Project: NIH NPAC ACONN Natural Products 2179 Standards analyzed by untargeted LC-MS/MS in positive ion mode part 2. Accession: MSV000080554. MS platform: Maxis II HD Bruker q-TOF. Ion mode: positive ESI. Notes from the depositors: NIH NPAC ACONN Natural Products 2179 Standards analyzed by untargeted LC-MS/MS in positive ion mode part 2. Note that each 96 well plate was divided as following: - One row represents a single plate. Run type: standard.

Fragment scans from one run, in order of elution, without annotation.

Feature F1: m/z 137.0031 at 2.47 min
95.008=100, 95.998=92, 86.992=72, 77.988=42, 104.013=40, 116.007=23, 86.004=20, 76.997=13, 108.007=11, 87.930=8, 97.004=8, 99.005=7, 87.985=4, 88.001=3

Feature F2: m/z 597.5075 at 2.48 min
528.497=100, 528.999=40, 154.985=32, 519.488=26, 529.505=23, 537.505=22, 451.499=21, 519.998=18, 507.508=15, 95.011=14, 170.960=13, 247.931=12, 528.454=10, 254.984=9

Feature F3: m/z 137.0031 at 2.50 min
95.009=100, 95.998=58, 86.992=44, 104.014=28, 86.005=17, 77.987=15, 125.011=12, 108.013=8, 97.001=7, 86.962=6, 116.007=5, 99.002=5, 87.995=4, 120.964=3

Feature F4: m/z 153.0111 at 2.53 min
97.007=100, 78.997=47, 104.993=33, 140.980=32, 141.018=31, 108.989=29, 101.012=26, 123.008=21, 118.016=20, 99.002=17, 141.989=14, 92.940=13, 104.965=12, 79.018=11

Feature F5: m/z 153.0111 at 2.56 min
97.006=100, 78.996=68, 123.010=46, 118.014=32, 140.982=31, 109.011=29, 101.013=29, 141.016=28, 110.018=27, 108.990=20, 104.992=19, 138.997=15, 104.957=14, 120.027=13

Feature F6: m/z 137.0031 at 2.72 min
95.009=100, 86.993=94, 95.998=55, 104.014=41, 86.003=36, 77.988=27, 125.011=17, 87.996=8, 77.000=8, 102.953=7, 116.004=7, 97.003=6, 109.991=4, 108.010=4

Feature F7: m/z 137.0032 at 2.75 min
95.998=100, 86.992=97, 95.009=94, 104.014=53, 86.004=46, 77.988=29, 116.006=24, 76.999=12, 97.003=6, 92.934=6, 72.939=5, 105.013=5, 78.011=4, 99.963=4

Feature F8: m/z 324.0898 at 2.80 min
278.081=100, 306.076=37, 186.926=16, 324.092=14, 159.007=12, 187.002=11, 153.895=9, 171.904=9, 194.099=7, 204.934=7, 279.080=7, 250.089=6, 158.059=6, 246.931=6

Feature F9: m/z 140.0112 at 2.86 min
99.003=100, 97.007=80, 80.993=39, 124.967=24, 78.997=23, 79.986=22, 117.012=18, 101.993=16, 88.995=12, 125.975=11, 122.015=10, 90.994=9, 110.992=8, 79.021=7

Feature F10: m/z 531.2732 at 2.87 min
422.235=100, 468.241=90, 531.275=83, 514.251=71, 440.246=71, 232.062=49, 402.228=46, 496.232=37, 404.223=35, 513.266=29, 133.100=23, 423.231=22, 384.216=22, 469.245=18

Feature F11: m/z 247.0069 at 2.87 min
159.007=100, 187.003=97, 186.927=73, 143.012=69, 168.919=54, 171.905=53, 168.990=43, 143.984=35, 124.999=24, 140.998=24, 153.895=21, 90.904=21, 204.941=11, 108.913=9

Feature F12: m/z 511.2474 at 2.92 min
511.247=100, 382.204=32, 214.051=31, 176.035=28, 130.050=18, 383.189=14, 260.057=12, 494.217=9, 305.082=8, 288.053=8, 189.164=7, 465.239=6, 206.165=6, 205.159=5

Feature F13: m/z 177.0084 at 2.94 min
95.009=100, 104.014=61, 96.005=32, 86.003=31, 116.005=29, 117.004=25, 118.001=16, 86.994=14, 125.011=13, 97.004=12, 147.005=12, 126.009=11, 105.014=10, 108.995=9

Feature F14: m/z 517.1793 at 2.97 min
517.178=100, 314.108=42, 443.128=42, 279.040=35, 237.022=27, 175.030=26, 193.039=24, 444.131=21, 201.008=15, 425.110=15, 227.096=14, 361.083=14, 217.038=14, 436.158=12

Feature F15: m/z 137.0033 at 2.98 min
95.008=100, 86.993=83, 95.999=73, 77.988=41, 104.012=32, 86.004=22, 125.010=9, 120.962=7, 116.008=7, 78.982=6, 89.035=6, 96.994=5, 109.988=5, 87.930=5

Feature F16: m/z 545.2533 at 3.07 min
509.231=100, 192.029=54, 189.165=52, 190.172=41, 175.148=37, 218.045=32, 510.231=30, 191.179=30, 319.057=26, 398.234=25, 527.244=24, 121.101=23, 220.063=18, 135.116=16

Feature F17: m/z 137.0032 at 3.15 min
95.009=100, 95.998=69, 86.993=54, 77.987=29, 86.004=28, 116.006=27, 104.015=27, 125.013=16, 88.000=11, 76.997=8, 97.005=7, 102.952=6, 105.000=4, 87.928=4

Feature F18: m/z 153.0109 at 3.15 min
97.006=100, 141.018=37, 78.998=35, 101.014=35, 140.978=33, 123.002=32, 74.931=28, 88.991=26, 79.021=24, 141.987=21, 122.972=20, 122.943=18, 109.012=13, 106.976=13

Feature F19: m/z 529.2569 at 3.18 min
512.270=100, 189.163=96, 230.046=87, 175.147=87, 494.220=80, 190.172=63, 191.180=63, 192.026=61, 511.247=61, 466.222=58, 121.100=44, 258.078=43, 420.223=40, 423.237=38

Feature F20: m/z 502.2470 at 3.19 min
484.235=100, 502.249=39, 294.063=36, 466.225=36, 438.229=34, 420.219=29, 485.239=26, 204.066=18, 394.237=16, 332.078=16, 189.165=14, 424.212=14, 190.050=13, 288.088=12

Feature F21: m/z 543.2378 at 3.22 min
244.025=100, 525.225=58, 189.164=45, 434.198=43, 175.147=39, 191.179=37, 192.030=37, 335.053=33, 190.172=32, 272.055=26, 121.102=22, 526.230=16, 135.117=13, 133.102=12

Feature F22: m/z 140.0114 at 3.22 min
78.997=100, 124.965=96, 97.007=87, 91.000=44, 97.993=43, 75.995=42, 117.013=37, 99.000=32, 115.009=30, 109.002=30, 79.019=29, 80.993=28, 107.961=18

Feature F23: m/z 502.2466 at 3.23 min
484.232=100, 466.223=37, 502.249=28, 294.060=21, 250.076=19, 189.162=17, 204.068=17, 412.247=16, 191.177=15, 205.076=14, 230.039=14, 135.116=14, 332.076=13, 187.077=12

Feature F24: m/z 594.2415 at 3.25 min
498.217=100, 191.179=43, 192.030=40, 189.164=39, 218.045=33, 190.170=27, 175.147=26, 308.040=25, 244.024=24, 272.053=21, 499.215=20, 121.098=19, 290.031=19, 480.199=19

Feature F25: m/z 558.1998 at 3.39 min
558.198=100, 314.104=55, 193.037=47, 83.049=44, 443.119=33, 436.148=30, 175.028=27, 336.100=18, 121.100=17, 211.056=17, 217.037=16, 361.081=16, 457.144=15, 139.003=15

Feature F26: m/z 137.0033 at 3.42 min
95.999=100, 95.009=80, 86.993=74, 104.013=57, 86.002=33, 116.006=20, 77.988=16, 78.977=13, 125.011=12, 87.998=10, 89.999=10, 85.986=7, 77.912=6, 94.980=5

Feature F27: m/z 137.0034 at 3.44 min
95.999=100, 95.009=65, 86.994=65, 104.014=41, 77.988=25, 86.002=13, 108.011=11, 116.007=8, 125.011=8, 97.005=7, 117.007=6, 76.871=5, 87.927=5, 70.003=5

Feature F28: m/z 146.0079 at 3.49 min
95.009=100, 86.993=53, 104.015=44, 95.998=35, 72.936=25, 116.911=18, 90.948=17, 85.999=15, 90.935=15, 88.968=14, 134.921=11, 106.950=11, 124.936=9, 138.944=8

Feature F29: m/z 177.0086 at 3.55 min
95.009=100, 104.014=48, 86.004=24, 116.006=23, 96.005=20, 117.003=15, 147.007=14, 86.994=12, 97.004=9, 105.012=9, 77.989=8, 118.000=8, 87.997=7, 125.012=7

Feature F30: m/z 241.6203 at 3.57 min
84.960=100, 180.983=66, 102.970=47, 120.981=44, 160.029=44, 184.981=29, 226.213=27, 138.990=21, 134.979=20, 198.996=20, 200.011=20, 179.048=19, 130.020=19, 166.973=19

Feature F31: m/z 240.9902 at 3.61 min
84.960=100, 162.973=50, 102.970=30, 120.981=26, 180.979=20, 198.997=13, 144.033=12, 134.980=9, 198.979=9, 114.115=8, 113.983=7, 164.945=7, 181.963=7, 199.950=7

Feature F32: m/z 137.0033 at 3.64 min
95.998=100, 95.009=96, 86.992=59, 104.013=54, 86.004=39, 116.006=31, 77.989=19, 102.953=9, 96.996=9, 76.997=8, 74.975=7, 117.006=7, 87.928=6, 99.006=6

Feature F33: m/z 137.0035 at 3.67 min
95.998=100, 86.992=60, 95.009=57, 104.014=29, 77.989=11, 87.995=10, 87.929=8, 99.006=8, 116.005=7, 97.003=7, 78.988=6, 76.996=6, 102.949=6, 95.099=5

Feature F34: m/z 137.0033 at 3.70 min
86.993=100, 95.008=67, 95.998=46, 104.012=30, 86.002=22, 77.986=15, 97.002=15, 86.929=9, 99.006=8, 100.935=8, 76.999=8, 116.996=6, 125.008=6, 87.928=6

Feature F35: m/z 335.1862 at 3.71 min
215.987=100, 335.184=97, 101.949=58, 119.960=55, 197.974=50, 155.981=35, 137.969=29, 179.965=21, 257.977=15, 152.968=11, 275.987=11, 196.958=10, 178.945=7, 182.958=7

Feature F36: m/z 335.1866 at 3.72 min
101.949=100, 215.986=84, 197.975=59, 155.981=36, 335.183=35, 137.970=34, 119.961=34, 179.965=21, 257.977=14, 233.998=10, 196.917=9, 214.929=7, 200.960=7, 178.910=5

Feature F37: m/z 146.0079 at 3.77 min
95.007=100, 104.014=58, 108.957=52, 95.998=22, 88.915=21, 71.959=18, 116.005=17, 102.955=17, 118.902=16, 124.990=16, 86.991=16, 90.911=15, 100.945=15, 103.016=14

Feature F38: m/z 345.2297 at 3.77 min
165.090=100, 137.095=48, 137.060=33, 91.053=31, 105.072=30, 123.081=26, 147.088=26, 149.097=26, 153.131=25, 108.088=25, 109.099=22, 71.084=22, 95.016=22, 169.126=21

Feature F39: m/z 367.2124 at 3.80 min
188.964=100, 152.989=98, 248.964=70, 204.878=58, 164.982=56, 105.019=55, 288.970=48, 284.299=39, 361.130=39, 134.961=38, 215.022=37, 239.083=35, 186.924=34, 232.999=31

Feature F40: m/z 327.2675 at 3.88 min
240.237=100, 128.069=93, 188.932=39, 327.269=34, 226.217=33, 129.077=28, 152.065=27, 152.990=22, 83.051=21, 241.243=21, 141.074=20, 121.040=19, 110.052=19, 200.203=18

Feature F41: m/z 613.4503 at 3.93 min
191.180=100, 192.184=14, 135.118=12, 95.085=10, 289.217=10, 121.103=9, 109.101=8, 163.149=7, 149.134=6, 161.136=4, 193.121=4, 165.092=4, 271.205=4, 147.079=3

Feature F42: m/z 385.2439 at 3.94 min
79.021=100, 191.180=24, 121.102=12, 149.130=10, 192.182=9, 109.098=8, 107.086=7, 302.705=7, 257.265=6, 107.050=6, 119.082=6, 133.064=6, 189.152=5, 79.053=5

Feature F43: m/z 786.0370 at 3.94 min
191.180=100, 479.313=83, 479.816=58, 363.199=49, 137.134=45, 669.403=36, 109.102=35, 438.268=30, 192.183=30, 709.399=28, 480.305=27, 95.087=26, 533.269=25, 370.240=23

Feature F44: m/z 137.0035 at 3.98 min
95.010=100, 95.998=70, 86.993=62, 104.014=59, 86.002=29, 97.002=28, 116.005=24, 125.013=10, 87.995=8, 102.950=7, 105.002=7, 118.955=7, 69.989=7, 72.939=6

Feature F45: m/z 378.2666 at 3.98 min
191.180=100, 107.086=34, 135.118=31, 297.186=23, 95.084=23, 121.100=19, 109.101=17, 241.197=16, 177.164=16, 139.041=14, 346.239=13, 301.213=13, 81.069=12, 171.118=11

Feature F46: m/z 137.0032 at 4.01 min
95.009=100, 95.999=99, 86.993=96, 104.012=38, 77.988=31, 94.994=29, 86.010=18, 108.007=16, 116.009=15, 125.012=10, 96.997=8, 95.123=7, 87.928=7, 76.998=7

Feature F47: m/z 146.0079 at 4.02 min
95.013=100, 104.012=73, 97.002=45, 85.988=42, 108.957=31, 134.917=23, 118.925=21, 95.998=21, 86.970=18, 105.914=9

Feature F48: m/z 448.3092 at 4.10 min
191.179=100, 398.269=82, 135.118=41, 119.084=39, 121.102=26, 133.102=25, 178.088=25, 208.097=23, 107.047=20, 215.181=20, 366.244=19, 149.132=18, 109.100=18, 95.086=17

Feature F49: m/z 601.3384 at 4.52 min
601.336=100, 485.253=11, 321.165=6, 442.194=3, 203.067=2, 486.243=2, 204.069=2, 458.260=2, 319.154=2, 443.187=1, 158.969=1, 322.168=1, 327.118=1, 485.199=1

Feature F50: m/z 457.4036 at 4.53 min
240.234=100, 457.403=34, 128.070=13, 240.202=9, 110.062=8, 345.273=8, 145.098=5, 95.084=4, 183.171=4, 241.206=4, 309.253=4, 200.198=4, 86.059=3, 241.236=3

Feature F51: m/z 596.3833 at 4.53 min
165.091=100, 166.093=42, 99.081=26, 123.046=18, 263.168=16, 596.391=11, 123.079=10, 163.116=10, 164.849=8, 235.093=8, 94.894=8, 151.072=7, 580.188=7, 111.044=7

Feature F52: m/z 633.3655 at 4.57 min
633.365=100, 335.188=20, 517.279=15, 321.166=11, 336.182=5, 90.976=4, 192.043=4, 305.172=3, 461.178=3, 322.168=3, 492.422=3, 489.277=3, 319.147=3, 475.236=3

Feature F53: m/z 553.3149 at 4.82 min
251.048=100, 363.173=89, 419.236=49, 307.109=49, 475.298=31, 252.051=19, 364.176=17, 476.301=15, 308.115=12, 420.242=8, 299.064=7, 225.042=7, 371.102=6, 355.072=5

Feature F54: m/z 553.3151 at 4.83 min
251.047=100, 363.173=93, 307.110=63, 419.235=63, 475.297=35, 364.174=21, 308.116=17, 420.238=15, 476.305=8, 355.074=7, 91.055=6, 252.048=6, 285.010=5, 79.025=5

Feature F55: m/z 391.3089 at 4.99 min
391.308=100, 79.022=10, 175.069=2, 131.095=1, 77.006=1, 138.935=1, 95.016=1, 109.931=1, 313.268=1, 97.028=1, 162.042=1, 280.926=1, 147.119=1, 389.407=1

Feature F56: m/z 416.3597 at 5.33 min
79.021=100, 338.342=78, 321.316=25, 339.350=16, 135.119=12, 114.092=10, 81.014=9, 97.065=9, 95.087=9, 303.304=8, 142.125=6, 296.334=5, 100.077=5, 86.059=5

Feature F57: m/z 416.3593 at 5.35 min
79.021=100, 338.345=57, 321.317=19, 119.088=13, 137.132=9, 109.102=9, 303.307=8, 198.195=7, 109.089=6, 188.873=6, 97.066=5, 339.346=5, 120.084=5, 140.072=5

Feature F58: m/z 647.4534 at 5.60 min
647.454=100, 535.326=11, 536.326=4, 423.197=2, 311.071=2, 517.311=1, 513.594=1, 261.924=1, 177.131=1, 551.498=1, 342.220=1, 303.724=1, 424.268=1, 368.239=1

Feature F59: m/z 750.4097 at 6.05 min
709.384=100, 710.389=38, 711.383=31, 693.352=16, 695.349=6, 694.356=5, 331.147=5, 653.320=3, 333.064=3, 710.323=3, 712.383=3, 387.211=3

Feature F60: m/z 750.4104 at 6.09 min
709.384=100, 710.388=38, 711.386=30, 693.352=12, 694.360=7, 695.356=5, 712.389=4, 147.117=4, 331.148=3, 333.071=3, 653.326=2, 505.194=2, 387.209=2, 487.183=2

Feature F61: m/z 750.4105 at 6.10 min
709.385=100, 710.390=35, 711.384=27, 693.356=13, 694.358=5, 695.357=5, 712.385=5, 331.146=3, 333.067=3, 487.181=3, 387.207=2, 653.327=2

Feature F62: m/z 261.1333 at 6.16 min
261.133=100, 154.947=14, 170.994=10, 194.009=9, 142.947=7, 176.000=7, 74.935=6, 152.982=6, 116.973=6, 172.963=5, 145.071=5, 238.874=5, 217.162=4, 133.062=4

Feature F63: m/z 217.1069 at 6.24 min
217.106=100, 138.916=12, 140.920=10, 121.968=10, 92.904=7

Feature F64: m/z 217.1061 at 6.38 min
217.107=100, 80.948=27, 94.901=25, 158.953=16, 194.920=10, 161.988=10, 141.920=8, 161.095=7, 200.092=7, 173.090=4

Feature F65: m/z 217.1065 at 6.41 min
217.106=100, 177.082=10, 80.948=10, 90.977=9, 201.115=7, 189.005=7, 184.940=5, 118.908=5, 140.914=4

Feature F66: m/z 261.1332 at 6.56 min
261.130=100, 154.949=23, 228.902=18, 170.998=14, 156.965=14, 172.995=12, 246.900=10, 107.969=10, 161.092=9, 210.885=8, 238.874=7, 131.070=6, 90.063=6, 199.941=6

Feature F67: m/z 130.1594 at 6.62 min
130.158=100, 103.952=8

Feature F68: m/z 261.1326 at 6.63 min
261.131=100, 170.997=30, 154.948=12, 176.000=7, 79.019=7, 256.885=7, 153.957=5, 162.978=5, 145.066=5, 190.985=4, 115.055=4, 123.042=4, 91.966=4, 105.070=4

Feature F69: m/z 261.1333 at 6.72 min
261.130=100, 154.948=26, 194.012=17, 152.952=15, 79.019=10, 149.064=9, 158.943=8, 91.053=8, 138.946=7, 156.970=7, 133.977=7, 180.985=6, 164.943=6, 134.937=6

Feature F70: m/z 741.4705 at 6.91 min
663.457=100, 495.266=90, 607.396=56, 439.203=53, 551.332=48, 383.143=37, 327.076=27, 496.269=27, 664.459=27, 608.398=23, 440.207=19, 552.335=14, 384.147=8, 251.048=6

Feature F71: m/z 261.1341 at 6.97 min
261.131=100, 156.961=11, 194.009=10, 105.036=9, 220.882=8, 154.948=8, 164.108=7, 124.935=7, 206.115=7, 116.971=6, 157.962=6, 170.984=6, 228.893=6, 124.965=6

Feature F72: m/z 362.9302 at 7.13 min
158.964=100, 226.952=37, 90.977=17, 231.118=10, 130.158=9, 248.050=9, 191.074=8, 136.107=8, 286.860=8, 94.942=8, 216.922=8, 345.154=7, 275.169=6, 154.997=5

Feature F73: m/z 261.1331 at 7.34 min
261.130=100, 119.088=13, 170.995=12, 122.066=8, 193.987=6, 174.056=6, 245.154=5, 206.126=5, 189.004=5, 90.978=5, 229.120=5, 105.067=4, 154.949=4, 246.163=4

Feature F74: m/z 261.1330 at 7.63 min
261.131=100, 131.089=16, 107.049=9, 170.996=7, 194.011=7, 155.067=6, 188.132=6, 161.094=5, 151.121=5, 172.954=5, 190.990=5, 157.083=5, 93.069=5, 233.903=4

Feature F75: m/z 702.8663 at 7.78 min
226.952=100, 158.965=62, 90.976=44, 362.929=31, 430.916=24, 294.940=7, 216.925=3, 227.947=3, 228.955=3

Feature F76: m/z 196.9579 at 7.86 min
134.956=100, 150.954=48, 138.953=32, 141.917=30, 136.921=27, 168.963=24, 140.922=21, 164.941=20, 96.999=19, 101.943=18, 133.909=17, 73.938=16, 114.953=15, 86.935=15

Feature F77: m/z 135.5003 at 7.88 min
72.935=100, 95.008=95, 86.993=90, 96.000=77, 90.946=54, 86.003=37, 87.905=36, 88.969=32, 104.015=27, 116.006=27, 77.020=21, 100.943=20, 71.929=19, 77.987=19

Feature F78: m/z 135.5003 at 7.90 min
95.999=100, 95.008=94, 86.993=93, 90.947=69, 77.988=50, 104.013=43, 86.002=30, 72.937=29, 100.945=26, 108.957=23, 123.994=22, 116.910=18, 87.906=17, 71.929=15

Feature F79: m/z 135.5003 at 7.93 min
95.008=100, 95.998=66, 104.014=60, 86.994=44, 77.988=31, 72.936=29, 86.003=27, 90.948=25, 108.960=24, 100.943=19, 120.942=17, 76.981=11, 125.010=10, 88.963=9

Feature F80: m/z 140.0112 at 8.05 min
97.008=100, 99.003=97, 78.996=67, 124.962=47, 79.022=32, 106.956=30, 117.014=30, 119.020=28, 109.980=23, 80.993=23, 118.994=19, 125.970=16, 78.959=16, 120.980=15

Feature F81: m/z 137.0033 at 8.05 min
95.998=100, 95.009=92, 86.993=90, 104.015=25, 77.988=22, 86.003=20, 116.006=15, 125.011=10, 97.000=10, 99.006=6, 76.997=4, 74.979=4, 107.992=4, 120.969=3

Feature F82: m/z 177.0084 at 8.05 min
95.009=100, 104.014=40, 86.003=28, 116.005=23, 96.002=21, 86.994=17, 117.002=12, 105.012=11, 125.010=10, 97.001=10, 126.009=8, 118.001=7, 146.008=7, 108.993=7

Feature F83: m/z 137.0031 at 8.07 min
95.009=100, 86.993=71, 95.998=59, 104.015=33, 86.003=26, 77.987=24, 116.005=13, 125.012=9, 77.001=7, 97.005=6, 72.942=5, 79.020=4, 87.990=4, 105.005=4

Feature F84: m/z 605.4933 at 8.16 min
170.958=100, 545.492=93, 152.948=67, 575.496=25, 155.933=18, 137.925=15, 565.965=13, 188.969=13, 545.991=13, 247.931=11, 173.942=8, 544.984=7, 566.475=6, 536.486=5

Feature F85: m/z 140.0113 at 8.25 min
99.003=100, 97.008=96, 124.965=67, 78.998=35, 122.959=33, 110.008=22, 125.968=15, 78.963=15, 76.963=14, 119.015=14, 80.999=14, 108.988=14, 123.979=13, 80.005=13

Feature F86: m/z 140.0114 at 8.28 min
97.006=100, 78.997=77, 99.003=73, 124.965=45, 80.993=34, 119.014=27, 108.970=26, 125.002=21, 140.008=20, 78.957=19, 75.043=17, 110.009=17, 103.944=15, 88.999=14

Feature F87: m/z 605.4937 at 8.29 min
170.957=100, 152.947=76, 545.487=71, 546.485=22, 188.967=19, 575.490=18, 247.936=17, 545.987=17, 173.943=14, 565.966=13, 155.932=12, 137.925=12, 566.483=10, 168.961=10

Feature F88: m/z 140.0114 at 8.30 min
97.008=100, 99.003=69, 124.965=46, 78.997=36, 88.992=31, 80.992=20, 110.008=18, 104.956=17, 106.974=15, 101.994=15, 105.006=14, 117.012=13, 95.010=11, 118.017=10

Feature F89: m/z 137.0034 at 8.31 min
95.008=100, 95.999=92, 86.992=77, 104.013=49, 86.004=30, 77.989=29, 87.993=12, 118.944=10, 95.104=9, 88.935=8, 116.004=6, 76.952=6, 108.011=6, 105.915=5

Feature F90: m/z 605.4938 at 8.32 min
170.958=100, 545.490=70, 152.946=29, 545.984=21, 155.937=17, 575.489=16, 188.968=14, 546.485=12, 247.935=11, 173.943=11, 150.948=9, 433.937=8, 565.958=7, 168.962=7

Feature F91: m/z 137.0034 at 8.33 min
95.009=100, 86.993=86, 95.997=55, 104.015=41, 77.988=29, 86.002=19, 116.011=13, 87.997=11, 77.001=8, 105.012=7, 70.982=7, 102.000=6, 80.926=6, 97.003=6

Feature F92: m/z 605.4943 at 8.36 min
170.957=100, 545.486=96, 152.946=61, 188.969=29, 155.933=24, 545.990=19, 566.489=16, 137.924=13, 154.947=11, 575.488=11, 576.487=10, 546.490=10, 536.482=10, 565.964=10

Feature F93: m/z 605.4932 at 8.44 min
170.957=100, 545.489=72, 152.947=37, 545.989=17, 575.491=14, 188.966=13, 546.486=11, 321.931=9, 565.960=9, 544.990=8, 171.962=8, 155.934=8, 150.950=7, 137.926=7

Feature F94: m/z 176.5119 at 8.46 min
95.009=100, 104.014=48, 116.006=33, 86.003=27, 125.011=13, 96.005=13, 146.008=11, 86.993=8, 107.001=4, 76.999=4, 116.997=3, 137.003=3, 105.012=2, 97.002=2
